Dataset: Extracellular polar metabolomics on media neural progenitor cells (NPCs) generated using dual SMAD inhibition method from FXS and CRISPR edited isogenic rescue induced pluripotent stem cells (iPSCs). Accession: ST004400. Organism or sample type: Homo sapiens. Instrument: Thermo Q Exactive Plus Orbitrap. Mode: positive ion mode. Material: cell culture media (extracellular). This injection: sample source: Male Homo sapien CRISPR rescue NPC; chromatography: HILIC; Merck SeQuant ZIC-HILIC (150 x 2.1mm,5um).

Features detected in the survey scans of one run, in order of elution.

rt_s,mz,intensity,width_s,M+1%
465,187.108,3.2e5,58,-
465,233.035,3.1e5,9,-
465,101.108,2.6e5,121,-
465,385.003,2.1e5,7,-
465,198.043,2.0e5,11,-
465,265.111,2.0e5,11,-
465,180.138,1.9e5,30,-
465,149.128,1.8e5,35,-
465,143.118,1.7e5,23,-
465,248.233,1.6e5,45,-
465,168.149,1.3e5,24,-
465,232.118,1.3e5,28,-
465,222.116,1.3e5,54,-
465,160.097,1.2e5,30,-
465,112.095,1.2e5,61,-
465,200.139,1.1e5,20,-
465,275.160,1.1e5,14,-
465,310.114,1.0e5,16,-
465,206.129,9.7e4,20,-
465,164.128,9.5e4,36,-
466,267.154,4.5e5,30,-
466,176.118,4.0e5,26,-
466,143.081,3.4e5,37,-
466,110.066,2.1e5,16,-
466,199.056,2.0e5,17,-
466,350.149,1.8e5,9,-
466,235.072,1.6e5,10,-
466,261.030,1.4e5,26,-
466,180.062,1.4e5,14,-
466,183.160,1.0e5,14,-
466,125.038,9.7e4,10,-
466,207.113,6.7e4,9,-
467,390.105,2.3e5,10,-
467,246.097,1.4e5,29,-
467,518.138,1.2e5,7,-
467,228.134,1.2e5,33,-
467,141.051,7.9e4,13,-
467,138.091,6.9e4,16,-
469,259.573,3.6e5,11,-
469,156.097,2.6e5,13,-
469,139.050,2.5e5,18,-
469,156.139,2.5e5,16,-
469,156.055,2.1e5,9,-
469,228.086,2.1e5,16,-
469,195.122,1.8e5,21,-
469,215.139,1.7e5,27,-
469,200.184,1.6e5,90,-
469,110.078,1.6e5,9,-
469,183.079,1.3e5,26,-
469,234.133,1.2e5,20,-
469,110.083,1.2e5,10,-
470,166.086,3.9e5,20,-
470,168.113,2.1e5,23,-
470,338.075,1.4e5,13,-
470,188.139,1.3e5,21,-
470,339.373,1.2e5,18,-
470,174.102,1.2e5,27,-
470,200.066,1.0e5,9,-
470,179.081,1.0e5,70,-
470,209.128,9.4e4,14,-
470,224.139,7.5e4,13,-
472,256.129,4.3e5,16,-
472,297.111,3.8e5,13,-
472,142.097,2.8e5,43,-
472,232.040,2.0e5,26,-
472,150.102,1.9e5,18,-
472,163.086,1.8e5,40,-
472,212.212,1.7e5,64,-
472,190.055,1.5e5,16,-
472,194.092,1.3e5,127,-
472,168.077,1.1e5,10,-
472,319.093,1.0e5,7,-
472,197.092,9.4e4,51,-
473,252.048,4.5e5,27,-
473,182.092,3.1e5,23,-
473,105.122,2.3e5,64,-
473,152.082,2.0e5,14,-
473,158.030,1.7e5,16,-
473,232.137,1.5e5,20,-
473,184.144,1.4e5,31,-
473,88.095,1.3e5,33,-
473,228.097,1.3e5,11,-
473,251.096,1.2e5,23,-
473,176.082,1.1e5,17,-
473,225.123,1.1e5,33,-
473,223.107,9.5e4,30,-
474,300.119,3.2e5,13,-
474,138.066,3.2e5,14,-
474,282.108,2.6e5,16,-
474,156.094,2.4e5,16,-
474,196.116,2.3e5,23,-
474,196.108,2.1e5,16,-
474,141.066,2.1e5,24,-
474,272.160,1.9e5,18,-
474,236.103,1.6e5,21,-
474,367.164,1.4e5,20,-
474,289.137,1.4e5,21,-
474,394.175,1.4e5,16,-
474,106.099,1.2e5,21,-
474,203.223,9.9e4,17,-
